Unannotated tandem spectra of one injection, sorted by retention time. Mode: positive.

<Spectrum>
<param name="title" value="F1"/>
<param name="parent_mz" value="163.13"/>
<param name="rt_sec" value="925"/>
<m_z>107.019 120.870 145.091 88.899 135.045 121.890 100.962 91.023 142.059 119.114</m_z>
<RelativeIntensity>999 359 293 262 153 128 80 59 39 32</RelativeIntensity>
</Spectrum>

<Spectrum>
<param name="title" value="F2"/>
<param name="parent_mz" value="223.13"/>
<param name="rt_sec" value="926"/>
<m_z>163.096 176.944 205.149 181.017 167.018 181.881 177.961 195.159 149.065 202.812</m_z>
<RelativeIntensity>999 621 421 123 115 86 68 61 49 40</RelativeIntensity>
</Spectrum>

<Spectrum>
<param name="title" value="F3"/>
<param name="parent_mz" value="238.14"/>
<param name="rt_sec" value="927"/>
<m_z>220.040 196.990 178.145 217.135 159.846 221.029 206.071 203.133 148.849 184.173</m_z>
<RelativeIntensity>999 742 742 614 590 521 329 243 222 218</RelativeIntensity>
</Spectrum>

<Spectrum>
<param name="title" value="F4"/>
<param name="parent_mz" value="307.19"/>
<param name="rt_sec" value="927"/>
<m_z>289.123 289.985 154.978 271.050 221.036 207.184 108.969 216.842 144.860 265.949</m_z>
<RelativeIntensity>999 214 178 137 115 80 76 61 53 50</RelativeIntensity>
</Spectrum>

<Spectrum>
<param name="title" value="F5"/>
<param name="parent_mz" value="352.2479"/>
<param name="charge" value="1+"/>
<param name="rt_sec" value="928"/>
<m_z>307.089 155.103 289.014 335.128 317.004 271.297 210.178 292.000 265.233 321.119</m_z>
<RelativeIntensity>999 110 107 51 49 35 25 18 14 13</RelativeIntensity>
</Spectrum>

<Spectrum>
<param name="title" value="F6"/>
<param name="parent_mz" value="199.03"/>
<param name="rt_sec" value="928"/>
<m_z>82.999 96.950 158.070 106.896 181.086 80.946 121.011 111.011 69.004 92.898</m_z>
<RelativeIntensity>999 869 682 658 644 553 511 509 441 410</RelativeIntensity>
</Spectrum>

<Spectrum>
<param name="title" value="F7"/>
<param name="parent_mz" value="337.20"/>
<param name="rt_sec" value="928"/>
<m_z>235.112 305.178 319.218 150.928 207.062 189.127 287.198 191.026 249.110 217.139</m_z>
<RelativeIntensity>999 227 203 116 111 59 59 50 48 33</RelativeIntensity>
</Spectrum>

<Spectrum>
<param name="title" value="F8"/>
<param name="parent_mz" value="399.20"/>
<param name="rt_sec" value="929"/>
<m_z>381.063 353.031 327.190 335.307 362.932 345.085 309.176 316.992 283.250 187.048</m_z>
<RelativeIntensity>999 614 326 309 286 270 229 160 124 117</RelativeIntensity>
</Spectrum>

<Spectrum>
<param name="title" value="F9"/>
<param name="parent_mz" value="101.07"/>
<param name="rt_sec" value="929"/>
<m_z>59.811 58.937 82.960 72.778 55.216</m_z>
<RelativeIntensity>999 562 154 23 13</RelativeIntensity>
</Spectrum>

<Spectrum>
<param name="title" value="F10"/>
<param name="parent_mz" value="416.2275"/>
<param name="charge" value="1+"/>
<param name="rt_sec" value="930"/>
<m_z>399.032 380.735 363.109 331.136 313.161 326.976 398.174 369.998 320.823 384.171</m_z>
<RelativeIntensity>999 122 110 85 77 75 61 49 48 47</RelativeIntensity>
</Spectrum>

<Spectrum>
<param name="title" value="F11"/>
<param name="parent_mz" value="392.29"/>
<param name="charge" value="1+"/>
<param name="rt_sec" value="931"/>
<m_z>149.052 150.005 279.931 167.965 166.904 374.137 278.971 375.131 328.132 349.120</m_z>
<RelativeIntensity>999 513 335 215 142 129 105 50 30 26</RelativeIntensity>
</Spectrum>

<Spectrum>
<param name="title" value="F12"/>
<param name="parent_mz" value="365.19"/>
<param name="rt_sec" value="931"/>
<m_z>347.088 217.107 329.241 249.246 346.235 311.112 171.041 219.118 230.769 279.121</m_z>
<RelativeIntensity>999 358 244 240 198 136 123 100 87 81</RelativeIntensity>
</Spectrum>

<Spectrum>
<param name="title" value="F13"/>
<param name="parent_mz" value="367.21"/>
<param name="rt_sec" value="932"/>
<m_z>349.141 331.020 313.121 348.211 219.250 207.255 233.270 322.070 229.898 249.075</m_z>
<RelativeIntensity>999 346 159 153 148 145 123 111 102 94</RelativeIntensity>
</Spectrum>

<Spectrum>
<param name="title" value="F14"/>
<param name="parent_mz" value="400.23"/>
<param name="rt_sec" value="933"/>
<m_z>365.203 347.259 382.169 383.150 329.261 354.336 385.259 293.043 364.042 319.071</m_z>
<RelativeIntensity>999 723 613 306 299 260 248 210 199 166</RelativeIntensity>
</Spectrum>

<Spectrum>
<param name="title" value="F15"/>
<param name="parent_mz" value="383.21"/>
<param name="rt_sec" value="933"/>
<m_z>365.043 329.219 346.941 351.108 295.171 326.962 189.182 311.368 269.146 319.306</m_z>
<RelativeIntensity>999 245 242 160 128 108 97 68 66 60</RelativeIntensity>
</Spectrum>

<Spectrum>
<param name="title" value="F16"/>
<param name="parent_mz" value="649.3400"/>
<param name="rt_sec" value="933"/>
<m_z>631.447 391.316 617.065 621.349 613.074 603.324 562.951 451.211 627.454 590.881</m_z>
<RelativeIntensity>999 680 487 433 296 230 130 122 117 113</RelativeIntensity>
</Spectrum>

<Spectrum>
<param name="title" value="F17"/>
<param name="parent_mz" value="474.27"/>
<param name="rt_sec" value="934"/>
<m_z>428.190 319.058 461.810 455.984 298.155 455.085 441.499 273.130 377.230 392.969</m_z>
<RelativeIntensity>999 543 485 480 435 402 362 312 311 309</RelativeIntensity>
</Spectrum>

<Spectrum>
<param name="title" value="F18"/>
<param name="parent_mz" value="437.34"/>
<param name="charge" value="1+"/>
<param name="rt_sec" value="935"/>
<m_z>392.053 419.121 391.132 424.484 389.344 258.967 317.226 428.133 379.233 402.228</m_z>
<RelativeIntensity>999 500 332 104 84 68 67 64 59 52</RelativeIntensity>
</Spectrum>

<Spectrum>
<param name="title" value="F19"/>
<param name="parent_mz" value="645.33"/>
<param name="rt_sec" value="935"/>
<m_z>595.223 626.488 627.181 223.151 531.073 603.169 383.150 635.743 387.201 599.114</m_z>
<RelativeIntensity>999 993 964 824 556 477 369 366 341 337</RelativeIntensity>
</Spectrum>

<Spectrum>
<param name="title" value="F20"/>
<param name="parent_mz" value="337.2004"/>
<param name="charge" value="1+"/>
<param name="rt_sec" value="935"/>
<m_z>236.173 235.097 306.232 320.261 288.102 150.936 249.949 208.056 320.995 207.215</m_z>
<RelativeIntensity>999 427 200 193 188 144 124 123 106 105</RelativeIntensity>
</Spectrum>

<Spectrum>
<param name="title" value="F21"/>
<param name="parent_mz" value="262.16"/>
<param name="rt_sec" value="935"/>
<m_z>245.157 244.114 219.765 220.906 230.007 182.168 234.281 156.122 216.894 235.061</m_z>
<RelativeIntensity>999 239 199 78 66 63 58 49 49 48</RelativeIntensity>
</Spectrum>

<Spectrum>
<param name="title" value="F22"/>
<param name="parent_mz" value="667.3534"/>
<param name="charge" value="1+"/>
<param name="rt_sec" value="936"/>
<m_z>487.218 514.580 564.526 513.346 604.605 632.126 649.222 593.142 556.736 648.532</m_z>
<RelativeIntensity>999 873 650 618 578 497 400 367 340 330</RelativeIntensity>
</Spectrum>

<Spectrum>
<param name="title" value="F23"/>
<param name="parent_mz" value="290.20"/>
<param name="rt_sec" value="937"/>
<m_z>232.192 245.042 272.158 272.967 248.878 227.032 216.123 173.116 204.211 275.305</m_z>
<RelativeIntensity>999 919 868 366 317 301 214 153 139 137</RelativeIntensity>
</Spectrum>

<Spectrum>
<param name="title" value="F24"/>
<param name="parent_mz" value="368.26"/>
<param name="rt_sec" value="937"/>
<m_z>351.137 327.202 333.111 350.031 331.972 171.203 245.006 323.094 314.676 305.172</m_z>
<RelativeIntensity>999 125 107 82 79 49 47 45 42 42</RelativeIntensity>
</Spectrum>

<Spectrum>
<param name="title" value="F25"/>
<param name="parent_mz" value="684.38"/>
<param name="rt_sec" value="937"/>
<m_z>630.232 523.386 622.448 595.559 642.521 361.278 429.186 666.084 648.035 576.073</m_z>
<RelativeIntensity>999 885 847 836 818 803 765 724 693 556</RelativeIntensity>
</Spectrum>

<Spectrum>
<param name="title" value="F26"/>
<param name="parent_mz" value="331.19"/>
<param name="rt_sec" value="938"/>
<m_z>313.207 151.162 271.185 295.208 187.083 257.043 285.200 277.307 253.072 217.000</m_z>
<RelativeIntensity>999 501 396 196 129 114 112 108 81 77</RelativeIntensity>
</Spectrum>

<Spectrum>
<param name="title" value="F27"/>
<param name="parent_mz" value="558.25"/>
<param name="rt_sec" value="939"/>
<m_z>504.967 540.254 541.097 523.850 449.210 490.304 487.308 339.253 523.079 451.272</m_z>
<RelativeIntensity>999 754 719 606 403 376 268 259 257 229</RelativeIntensity>
</Spectrum>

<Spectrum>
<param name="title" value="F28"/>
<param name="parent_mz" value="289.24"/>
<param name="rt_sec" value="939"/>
<m_z>231.135 271.167 207.041 247.951 229.127 108.923 187.054 253.139 243.076 243.834</m_z>
<RelativeIntensity>999 836 416 366 245 215 198 198 150 133</RelativeIntensity>
</Spectrum>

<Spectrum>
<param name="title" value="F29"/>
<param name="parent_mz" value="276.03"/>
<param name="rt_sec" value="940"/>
<m_z>234.793 215.157 259.027 230.975 234.175 204.977 216.029 241.170 232.096 197.147</m_z>
<RelativeIntensity>999 301 162 79 77 76 75 72 64 60</RelativeIntensity>
</Spectrum>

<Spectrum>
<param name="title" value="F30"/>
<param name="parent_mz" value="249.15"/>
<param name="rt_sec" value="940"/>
<m_z>231.030 213.127 193.140 108.889 161.016 207.152 175.164 188.920 185.044 137.115</m_z>
<RelativeIntensity>999 248 176 141 131 126 118 109 73 72</RelativeIntensity>
</Spectrum>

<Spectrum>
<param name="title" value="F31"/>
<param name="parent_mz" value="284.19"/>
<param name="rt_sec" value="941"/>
<m_z>266.263 239.165 242.936 179.040 266.995 247.232 214.114 226.055 135.951 262.998</m_z>
<RelativeIntensity>999 797 295 281 237 203 186 157 156 141</RelativeIntensity>
</Spectrum>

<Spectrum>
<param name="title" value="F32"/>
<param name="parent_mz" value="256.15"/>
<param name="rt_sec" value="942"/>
<m_z>179.070 238.933 238.068 214.869 193.983 214.251 196.006 130.145 247.250 211.130</m_z>
<RelativeIntensity>999 121 108 51 39 27 25 21 17 16</RelativeIntensity>
</Spectrum>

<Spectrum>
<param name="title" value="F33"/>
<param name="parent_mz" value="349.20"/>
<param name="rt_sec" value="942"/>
<m_z>331.108 313.254 156.173 330.243 333.277 183.132 316.377 189.118 259.080 264.996</m_z>
<RelativeIntensity>999 229 168 158 57 53 51 51 50 46</RelativeIntensity>
</Spectrum>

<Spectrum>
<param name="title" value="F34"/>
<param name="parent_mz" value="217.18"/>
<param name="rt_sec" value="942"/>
<m_z>198.977 175.836 195.931 157.029 170.853 73.007 127.103 188.989 204.910 199.989</m_z>
<RelativeIntensity>999 531 427 310 255 227 216 208 201 198</RelativeIntensity>
</Spectrum>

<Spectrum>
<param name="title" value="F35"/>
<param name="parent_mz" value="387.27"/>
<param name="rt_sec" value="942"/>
<m_z>277.214 369.160 351.202 295.286 287.166 165.140 340.963 185.118 183.181 333.243</m_z>
<RelativeIntensity>999 831 459 314 98 79 69 68 55 46</RelativeIntensity>
</Spectrum>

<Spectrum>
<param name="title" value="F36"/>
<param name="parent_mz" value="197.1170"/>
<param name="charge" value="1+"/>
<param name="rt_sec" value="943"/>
<m_z>179.052 134.982 161.039 106.999 133.115 154.890 151.112 155.819</m_z>
<RelativeIntensity>999 522 156 48 30 19 15 13</RelativeIntensity>
</Spectrum>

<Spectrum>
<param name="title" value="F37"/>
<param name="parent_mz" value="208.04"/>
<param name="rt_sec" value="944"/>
<m_z>189.984 166.948 136.079 180.018 187.024 196.209 162.104 199.060 151.167 184.946</m_z>
<RelativeIntensity>999 708 582 570 559 299 255 242 156 152</RelativeIntensity>
</Spectrum>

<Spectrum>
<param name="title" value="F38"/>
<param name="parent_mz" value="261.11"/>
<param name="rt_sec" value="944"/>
<m_z>201.055 178.987 120.875 219.039 243.093 136.944 119.139 132.865 219.822 215.031</m_z>
<RelativeIntensity>999 776 118 101 62 59 30 23 22 21</RelativeIntensity>
</Spectrum>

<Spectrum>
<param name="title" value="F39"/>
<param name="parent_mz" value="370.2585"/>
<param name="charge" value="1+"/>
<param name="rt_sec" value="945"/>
<m_z>317.038 299.135 353.231 352.118 289.040 316.248 307.021 335.139 258.193 328.129</m_z>
<RelativeIntensity>999 328 229 177 111 106 73 71 61 52</RelativeIntensity>
</Spectrum>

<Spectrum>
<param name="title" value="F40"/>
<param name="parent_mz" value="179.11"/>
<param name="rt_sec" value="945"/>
<m_z>120.991 137.035 118.994 161.018 132.969 82.906 90.963 94.941 109.034 106.998</m_z>
<RelativeIntensity>999 690 205 200 172 118 92 68 60 38</RelativeIntensity>
</Spectrum>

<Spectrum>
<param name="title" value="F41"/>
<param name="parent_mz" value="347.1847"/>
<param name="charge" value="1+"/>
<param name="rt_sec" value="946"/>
<m_z>329.069 269.151 272.992 311.230 217.180 287.108 213.051 235.249 159.201 251.180</m_z>
<RelativeIntensity>999 264 133 131 113 92 90 88 62 56</RelativeIntensity>
</Spectrum>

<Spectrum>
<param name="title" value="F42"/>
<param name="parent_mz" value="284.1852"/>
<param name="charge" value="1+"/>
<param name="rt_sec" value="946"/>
<m_z>240.264 267.134 249.195 243.174 209.085 197.242 189.068 253.124 268.088 208.076</m_z>
<RelativeIntensity>999 847 301 247 152 118 118 111 88 73</RelativeIntensity>
</Spectrum>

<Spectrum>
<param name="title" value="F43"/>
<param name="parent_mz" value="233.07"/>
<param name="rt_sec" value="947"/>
<m_z>201.012 154.947 191.102 215.188 212.108 215.892 219.105 217.174 151.166 205.057</m_z>
<RelativeIntensity>999 158 109 108 60 49 34 28 23 18</RelativeIntensity>
</Spectrum>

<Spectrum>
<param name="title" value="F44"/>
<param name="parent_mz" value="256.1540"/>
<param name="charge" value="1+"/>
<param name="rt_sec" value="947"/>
<m_z>179.986 229.086 239.065 239.917 179.073 228.063 214.059 212.072 201.100 197.167</m_z>
<RelativeIntensity>999 866 434 298 252 240 106 91 58 55</RelativeIntensity>
</Spectrum>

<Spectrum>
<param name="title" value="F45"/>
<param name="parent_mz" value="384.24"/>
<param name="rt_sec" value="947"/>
<m_z>331.056 313.149 295.111 367.214 349.019 366.227 277.049 174.976 217.186 348.218</m_z>
<RelativeIntensity>999 976 530 409 350 329 321 234 183 170</RelativeIntensity>
</Spectrum>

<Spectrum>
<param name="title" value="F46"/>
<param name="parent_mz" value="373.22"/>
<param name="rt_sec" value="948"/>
<m_z>313.140 373.218 355.114 314.137 326.917 273.233 254.925 205.109 259.006 274.237</m_z>
<RelativeIntensity>999 772 291 175 144 109 103 97 52 51</RelativeIntensity>
</Spectrum>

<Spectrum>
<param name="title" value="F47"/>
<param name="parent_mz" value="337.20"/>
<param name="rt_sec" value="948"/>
<m_z>235.039 305.079 319.220 207.116 287.129 150.944 249.047 189.204 191.119 318.676</m_z>
<RelativeIntensity>999 270 243 165 122 114 85 83 44 38</RelativeIntensity>
</Spectrum>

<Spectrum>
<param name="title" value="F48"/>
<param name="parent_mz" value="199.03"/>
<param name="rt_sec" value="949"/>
<m_z>157.996 96.949 82.888 106.975 121.004 95.013 93.004 80.975 68.956 181.044</m_z>
<RelativeIntensity>999 947 800 741 670 607 558 548 524 480</RelativeIntensity>
</Spectrum>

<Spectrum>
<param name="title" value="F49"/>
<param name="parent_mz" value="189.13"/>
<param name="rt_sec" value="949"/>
<m_z>171.048 147.054 145.105 157.064 159.059 147.971 168.083 156.029 161.202 119.143</m_z>
<RelativeIntensity>999 510 196 184 153 114 84 66 63 46</RelativeIntensity>
</Spectrum>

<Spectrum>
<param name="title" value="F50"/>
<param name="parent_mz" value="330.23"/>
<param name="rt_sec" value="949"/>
<m_z>266.991 284.909 312.121 249.059 295.066 225.156 284.010 294.195 244.968 321.858</m_z>
<RelativeIntensity>999 588 281 190 167 153 69 59 51 48</RelativeIntensity>
</Spectrum>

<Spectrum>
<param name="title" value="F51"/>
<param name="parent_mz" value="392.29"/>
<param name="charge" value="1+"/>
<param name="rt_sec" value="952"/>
<m_z>149.028 149.929 280.068 279.102 166.929 167.918 374.151 351.117 260.266 375.140</m_z>
<RelativeIntensity>999 477 373 318 262 146 112 79 71 67</RelativeIntensity>
</Spectrum>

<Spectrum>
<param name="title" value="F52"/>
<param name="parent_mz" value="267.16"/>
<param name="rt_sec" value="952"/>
<m_z>249.137 207.096 231.114 149.020 123.162 225.154 239.189 225.761 151.151 185.029</m_z>
<RelativeIntensity>999 446 108 88 73 51 47 44 36 32</RelativeIntensity>
</Spectrum>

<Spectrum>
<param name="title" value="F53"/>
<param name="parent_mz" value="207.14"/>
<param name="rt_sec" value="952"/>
<m_z>122.990 189.026 147.189 149.085 160.913 164.971 171.147 137.010 131.094 145.176</m_z>
<RelativeIntensity>999 757 316 213 147 145 130 104 101 95</RelativeIntensity>
</Spectrum>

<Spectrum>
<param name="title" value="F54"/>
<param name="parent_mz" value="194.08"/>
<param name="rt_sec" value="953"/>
<m_z>152.873 182.193 163.911 134.943 189.014 180.879 175.958 152.079 155.003 99.903</m_z>
<RelativeIntensity>999 498 448 330 255 202 89 67 64 48</RelativeIntensity>
</Spectrum>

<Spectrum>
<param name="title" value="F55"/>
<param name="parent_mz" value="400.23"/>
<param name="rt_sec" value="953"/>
<m_z>382.909 365.035 347.163 329.213 381.930 311.136 297.170 217.139 219.037 161.107</m_z>
<RelativeIntensity>999 559 355 327 248 167 105 93 74 65</RelativeIntensity>
</Spectrum>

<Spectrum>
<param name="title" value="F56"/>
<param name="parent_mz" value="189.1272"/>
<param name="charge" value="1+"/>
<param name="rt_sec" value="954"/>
<m_z>172.049 148.097 160.044 146.064 148.947 147.108 133.069 157.086 162.088 144.996</m_z>
<RelativeIntensity>999 439 153 116 113 78 63 47 45 41</RelativeIntensity>
</Spectrum>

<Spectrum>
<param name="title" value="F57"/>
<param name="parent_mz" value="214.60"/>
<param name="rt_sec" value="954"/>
<m_z>196.124 197.123 173.144 158.051 198.063 194.052 88.098 199.086 145.116 119.115</m_z>
<RelativeIntensity>999 652 469 384 257 236 201 194 178 159</RelativeIntensity>
</Spectrum>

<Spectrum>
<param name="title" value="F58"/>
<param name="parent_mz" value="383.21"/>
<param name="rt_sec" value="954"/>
<m_z>365.065 347.148 329.228 353.198 277.215 273.279 348.406 170.950 333.142 355.307</m_z>
<RelativeIntensity>999 570 336 116 97 82 77 74 66 59</RelativeIntensity>
</Spectrum>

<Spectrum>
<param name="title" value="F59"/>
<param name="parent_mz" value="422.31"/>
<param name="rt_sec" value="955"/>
<m_z>405.072 387.237 404.212 387.741 261.059 403.474 359.069 354.178 376.430 377.236</m_z>
<RelativeIntensity>999 520 401 166 138 128 89 79 61 59</RelativeIntensity>
</Spectrum>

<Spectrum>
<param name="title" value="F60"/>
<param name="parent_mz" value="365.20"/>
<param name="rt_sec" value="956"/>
<m_z>347.191 329.111 311.226 249.129 333.298 231.059 171.179 315.161 332.214 217.124</m_z>
<RelativeIntensity>999 454 220 171 155 117 92 92 89 88</RelativeIntensity>
</Spectrum>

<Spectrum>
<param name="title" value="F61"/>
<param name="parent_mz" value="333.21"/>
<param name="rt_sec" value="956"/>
<m_z>315.151 297.136 279.129 287.286 261.196 204.994 206.968 185.101 269.204 223.018</m_z>
<RelativeIntensity>999 358 154 121 97 91 89 76 63 50</RelativeIntensity>
</Spectrum>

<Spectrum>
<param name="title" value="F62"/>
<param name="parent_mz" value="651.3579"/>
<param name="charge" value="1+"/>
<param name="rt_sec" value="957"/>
<m_z>614.809 636.965 369.366 355.357 552.997 501.366 618.787 585.652 566.160 545.039</m_z>
<RelativeIntensity>999 576 463 363 232 208 179 167 147 143</RelativeIntensity>
</Spectrum>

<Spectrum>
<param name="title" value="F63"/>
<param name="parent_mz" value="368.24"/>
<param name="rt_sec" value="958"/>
<m_z>315.144 333.080 297.101 279.180 351.083 327.030 251.182 269.253 261.254 205.147</m_z>
<RelativeIntensity>999 828 668 452 407 219 195 190 176 164</RelativeIntensity>
</Spectrum>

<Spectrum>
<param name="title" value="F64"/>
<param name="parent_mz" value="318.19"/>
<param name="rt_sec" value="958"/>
<m_z>300.099 273.187 246.222 282.259 213.184 300.727 219.931 260.165 262.134 216.167</m_z>
<RelativeIntensity>999 731 289 228 221 160 158 156 147 123</RelativeIntensity>
</Spectrum>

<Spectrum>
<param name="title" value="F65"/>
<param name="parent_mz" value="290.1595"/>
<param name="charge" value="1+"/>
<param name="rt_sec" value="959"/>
<m_z>212.972 272.294 245.062 272.887 244.136 248.931 154.899 109.081 199.224</m_z>
<RelativeIntensity>999 177 125 89 41 32 26 12 12</RelativeIntensity>
</Spectrum>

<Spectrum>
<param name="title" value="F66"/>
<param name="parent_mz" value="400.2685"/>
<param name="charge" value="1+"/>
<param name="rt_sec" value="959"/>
<m_z>348.137 330.205 382.997 312.349 298.181 280.203 392.313 365.954 316.210 334.183</m_z>
<RelativeIntensity>999 706 552 371 297 290 182 173 166 166</RelativeIntensity>
</Spectrum>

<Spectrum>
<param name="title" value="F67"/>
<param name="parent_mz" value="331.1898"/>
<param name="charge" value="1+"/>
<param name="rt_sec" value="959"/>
<m_z>150.897 313.095 295.178 271.170 277.114 253.192 257.112 132.889 229.247 187.080</m_z>
<RelativeIntensity>999 689 314 192 99 94 83 83 78 75</RelativeIntensity>
</Spectrum>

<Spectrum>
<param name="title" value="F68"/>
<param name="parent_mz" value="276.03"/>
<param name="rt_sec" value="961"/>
<m_z>235.001 215.114 216.157 239.948 220.104 244.226 169.120 213.128 147.172 248.843</m_z>
<RelativeIntensity>999 317 227 125 102 102 88 88 64 63</RelativeIntensity>
</Spectrum>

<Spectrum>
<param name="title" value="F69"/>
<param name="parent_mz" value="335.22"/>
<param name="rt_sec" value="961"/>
<m_z>317.090 299.239 222.745 289.163 271.215 164.852 207.060 202.891 193.201 316.333</m_z>
<RelativeIntensity>999 486 115 103 70 69 55 46 45 44</RelativeIntensity>
</Spectrum>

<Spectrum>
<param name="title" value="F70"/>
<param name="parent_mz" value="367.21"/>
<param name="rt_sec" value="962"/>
<m_z>349.130 331.142 313.210 250.768 321.131 201.175 307.185 296.146 335.110 330.383</m_z>
<RelativeIntensity>999 399 122 98 97 79 78 78 65 49</RelativeIntensity>
</Spectrum>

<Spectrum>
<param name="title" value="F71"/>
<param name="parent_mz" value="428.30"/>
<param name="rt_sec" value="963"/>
<m_z>268.982 287.102 128.955 235.257 365.053 410.022 411.226 392.340 288.036 297.010</m_z>
<RelativeIntensity>999 582 400 267 261 203 201 175 170 145</RelativeIntensity>
</Spectrum>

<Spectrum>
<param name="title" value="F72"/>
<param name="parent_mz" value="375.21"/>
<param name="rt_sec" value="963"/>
<m_z>357.010 315.286 259.215 317.262 293.314 375.213 359.082 223.137 177.107 321.228</m_z>
<RelativeIntensity>999 172 128 113 65 64 63 63 60 52</RelativeIntensity>
</Spectrum>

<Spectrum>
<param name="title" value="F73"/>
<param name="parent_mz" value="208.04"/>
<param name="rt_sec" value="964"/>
<m_z>190.058 147.062 148.073 189.134 179.974 136.053 130.996 156.024 166.935 161.170</m_z>
<RelativeIntensity>999 897 368 314 280 205 161 148 144 138</RelativeIntensity>
</Spectrum>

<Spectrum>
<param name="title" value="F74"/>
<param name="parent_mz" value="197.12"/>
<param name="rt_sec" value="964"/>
<m_z>179.039 135.018 161.055 106.962 155.076 175.919 133.087 136.965 169.071 109.098</m_z>
<RelativeIntensity>999 575 170 38 37 23 23 19 18 13</RelativeIntensity>
</Spectrum>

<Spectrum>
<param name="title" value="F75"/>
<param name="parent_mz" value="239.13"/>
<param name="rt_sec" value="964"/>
<m_z>179.016 163.003 221.056 197.073 193.105 203.049 211.091 160.951 133.109 189.126</m_z>
<RelativeIntensity>999 835 816 374 362 224 179 122 118 78</RelativeIntensity>
</Spectrum>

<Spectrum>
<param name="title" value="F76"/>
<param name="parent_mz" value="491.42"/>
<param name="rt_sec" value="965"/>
<m_z>423.338 231.239 299.308 213.066 276.296 219.250 473.248 202.190 140.917 274.180</m_z>
<RelativeIntensity>999 206 107 95 45 38 38 36 29 23</RelativeIntensity>
</Spectrum>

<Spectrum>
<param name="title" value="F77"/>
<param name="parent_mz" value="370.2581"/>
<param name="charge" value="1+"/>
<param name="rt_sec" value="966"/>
<m_z>317.092 335.016 299.164 352.242 237.065 197.044 218.911 281.221 259.144 263.208</m_z>
<RelativeIntensity>999 714 485 140 112 81 75 75 69 65</RelativeIntensity>
</Spectrum>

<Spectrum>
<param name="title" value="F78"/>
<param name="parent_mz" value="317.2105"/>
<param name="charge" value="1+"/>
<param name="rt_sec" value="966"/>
<m_z>299.168 281.121 263.210 229.195 215.208 243.020 253.274 271.190 201.243 245.131</m_z>
<RelativeIntensity>999 269 157 107 59 43 36 35 34 33</RelativeIntensity>
</Spectrum>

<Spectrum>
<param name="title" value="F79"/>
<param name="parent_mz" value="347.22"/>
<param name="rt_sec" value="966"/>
<m_z>329.144 315.118 297.216 310.927 279.123 273.078 235.210 269.215 157.098 231.094</m_z>
<RelativeIntensity>999 681 379 191 123 97 90 89 65 61</RelativeIntensity>
</Spectrum>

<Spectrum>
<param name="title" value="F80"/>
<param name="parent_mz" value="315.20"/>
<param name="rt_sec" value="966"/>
<m_z>297.211 185.137 279.228 241.089 261.136 251.092 192.991 175.118 255.061 149.161</m_z>
<RelativeIntensity>999 561 369 226 140 91 68 66 65 61</RelativeIntensity>
</Spectrum>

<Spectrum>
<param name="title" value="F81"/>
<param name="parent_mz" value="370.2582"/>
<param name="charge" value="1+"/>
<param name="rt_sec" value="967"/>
<m_z>318.072 335.914 353.121 300.151 259.068 128.864 147.011 264.248 237.997 325.234</m_z>
<RelativeIntensity>999 882 431 431 411 237 199 119 106 98</RelativeIntensity>
</Spectrum>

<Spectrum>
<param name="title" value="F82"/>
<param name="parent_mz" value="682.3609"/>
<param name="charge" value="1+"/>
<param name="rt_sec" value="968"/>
<m_z>485.274 664.749 635.884 323.260 647.104 329.195 451.010 619.880 309.147 333.147</m_z>
<RelativeIntensity>999 820 747 720 635 450 288 242 197 197</RelativeIntensity>
</Spectrum>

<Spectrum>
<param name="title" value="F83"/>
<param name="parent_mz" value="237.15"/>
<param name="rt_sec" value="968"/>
<m_z>219.053 159.071 201.185 177.122 183.215 181.077 195.044 162.994 167.107 209.218</m_z>
<RelativeIntensity>999 469 304 295 279 162 108 75 73 70</RelativeIntensity>
</Spectrum>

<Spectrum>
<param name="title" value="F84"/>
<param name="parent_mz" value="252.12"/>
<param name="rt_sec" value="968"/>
<m_z>207.072 210.832 234.091 210.238 221.084 224.255 168.143 234.944 191.106 233.158</m_z>
<RelativeIntensity>999 836 816 464 448 410 355 328 289 280</RelativeIntensity>
</Spectrum>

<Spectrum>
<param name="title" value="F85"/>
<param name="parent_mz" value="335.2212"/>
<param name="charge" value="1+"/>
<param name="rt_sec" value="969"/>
<m_z>291.008 318.078 300.217 282.248 273.137 318.886 217.129 163.022 294.751 173.025</m_z>
<RelativeIntensity>999 614 440 158 135 76 63 49 39 37</RelativeIntensity>
</Spectrum>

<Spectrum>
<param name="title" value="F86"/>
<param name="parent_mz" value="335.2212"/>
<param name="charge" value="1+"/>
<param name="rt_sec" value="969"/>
<m_z>235.132 305.188 207.131 150.923 319.182 189.112 291.007 287.142 217.080 249.078</m_z>
<RelativeIntensity>999 249 142 104 95 75 60 60 58 47</RelativeIntensity>
</Spectrum>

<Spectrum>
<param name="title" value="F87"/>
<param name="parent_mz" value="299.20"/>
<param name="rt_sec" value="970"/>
<m_z>281.162 263.160 229.137 239.200 211.063 253.109 225.190 185.156 237.177 197.159</m_z>
<RelativeIntensity>999 325 298 186 158 105 104 85 73 71</RelativeIntensity>
</Spectrum>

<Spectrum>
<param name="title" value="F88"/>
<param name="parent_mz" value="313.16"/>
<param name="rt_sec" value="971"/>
<m_z>313.160 185.023 295.282 271.286 267.078 204.898 277.267 199.088 239.237 303.839</m_z>
<RelativeIntensity>999 723 258 201 82 52 45 39 37 34</RelativeIntensity>
</Spectrum>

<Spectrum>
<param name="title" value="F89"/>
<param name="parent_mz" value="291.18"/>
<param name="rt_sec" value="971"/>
<m_z>272.909 163.028 217.000 255.130 173.194 231.166 144.988 157.092 258.986 281.953</m_z>
<RelativeIntensity>999 320 305 85 83 69 49 30 29 29</RelativeIntensity>
</Spectrum>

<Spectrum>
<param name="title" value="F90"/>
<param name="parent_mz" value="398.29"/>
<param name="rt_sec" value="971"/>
<m_z>380.174 381.071 299.181 317.123 263.086 321.170 237.066 368.855 229.217 389.131</m_z>
<RelativeIntensity>999 839 770 564 319 286 198 197 165 157</RelativeIntensity>
</Spectrum>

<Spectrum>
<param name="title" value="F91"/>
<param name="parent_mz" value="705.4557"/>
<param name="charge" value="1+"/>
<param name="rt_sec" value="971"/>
<m_z>450.400 569.256 669.231 367.368 506.927 539.376 347.275 453.405 306.088 521.153</m_z>
<RelativeIntensity>999 959 824 675 669 557 538 527 524 515</RelativeIntensity>
</Spectrum>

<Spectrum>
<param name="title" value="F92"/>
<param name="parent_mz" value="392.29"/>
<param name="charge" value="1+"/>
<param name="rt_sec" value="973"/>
<m_z>148.950 149.946 279.956 166.898 279.047 374.205 168.052 275.218 207.032 276.052</m_z>
<RelativeIntensity>999 494 405 397 171 93 90 78 69 61</RelativeIntensity>
</Spectrum>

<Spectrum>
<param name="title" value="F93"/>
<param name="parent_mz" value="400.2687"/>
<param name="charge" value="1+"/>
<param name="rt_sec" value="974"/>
<m_z>382.852 347.082 329.248 365.147 311.182 315.240 297.137 217.133 382.073 199.242</m_z>
<RelativeIntensity>999 668 600 466 209 204 173 156 98 87</RelativeIntensity>
</Spectrum>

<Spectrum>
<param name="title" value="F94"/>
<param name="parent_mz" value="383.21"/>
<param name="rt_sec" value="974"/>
<m_z>364.963 346.966 329.198 311.135 229.227 235.235 345.233 221.089 279.286 301.011</m_z>
<RelativeIntensity>999 139 132 110 105 104 82 66 62 61</RelativeIntensity>
</Spectrum>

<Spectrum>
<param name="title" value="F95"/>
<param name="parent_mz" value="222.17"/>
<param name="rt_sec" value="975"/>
<m_z>204.976 204.005 180.983 212.980 193.948 180.038 178.192 163.199 201.149 154.193</m_z>
<RelativeIntensity>999 176 119 107 89 81 63 48 44 32</RelativeIntensity>
</Spectrum>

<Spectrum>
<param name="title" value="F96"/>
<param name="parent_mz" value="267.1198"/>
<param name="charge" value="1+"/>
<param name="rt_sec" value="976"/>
<m_z>249.093 207.107 168.988 211.017 121.140 185.063 222.931 258.095 231.159 221.986</m_z>
<RelativeIntensity>999 122 107 90 85 80 79 71 68 65</RelativeIntensity>
</Spectrum>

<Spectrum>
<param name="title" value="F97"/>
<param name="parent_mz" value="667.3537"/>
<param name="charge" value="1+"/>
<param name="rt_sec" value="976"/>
<m_z>505.270 547.238 598.845 612.983 427.182 381.680 632.337 365.287 631.127 398.947</m_z>
<RelativeIntensity>999 194 115 105 59 56 52 47 42 40</RelativeIntensity>
</Spectrum>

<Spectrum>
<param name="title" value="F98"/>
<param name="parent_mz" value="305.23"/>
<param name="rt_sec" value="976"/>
<m_z>287.095 269.143 245.121 251.076 207.045 249.047 231.046 158.936 151.058 189.057</m_z>
<RelativeIntensity>999 936 375 365 216 169 160 140 113 108</RelativeIntensity>
</Spectrum>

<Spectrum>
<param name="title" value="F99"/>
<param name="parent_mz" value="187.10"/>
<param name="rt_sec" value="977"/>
<m_z>110.919 128.916 168.989 100.938 154.954 145.872 145.050 123.029 85.011 82.999</m_z>
<RelativeIntensity>999 406 316 145 86 64 38 36 33 31</RelativeIntensity>
</Spectrum>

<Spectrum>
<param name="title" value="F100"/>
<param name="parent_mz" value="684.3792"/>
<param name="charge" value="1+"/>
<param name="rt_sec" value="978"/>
<m_z>666.250 403.057 341.071 275.189 627.093 639.779 610.249 397.242 602.927 606.278</m_z>
<RelativeIntensity>999 835 782 607 606 580 560 531 456 323</RelativeIntensity>
</Spectrum>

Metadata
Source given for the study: sea water
Mass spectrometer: TSQ Vantage (Thermo Scientific)
Setting: coastal bay, surface water
Method: reverse phase LC, TSQ Vantage SRM, ESI
Material: surface seawater
Data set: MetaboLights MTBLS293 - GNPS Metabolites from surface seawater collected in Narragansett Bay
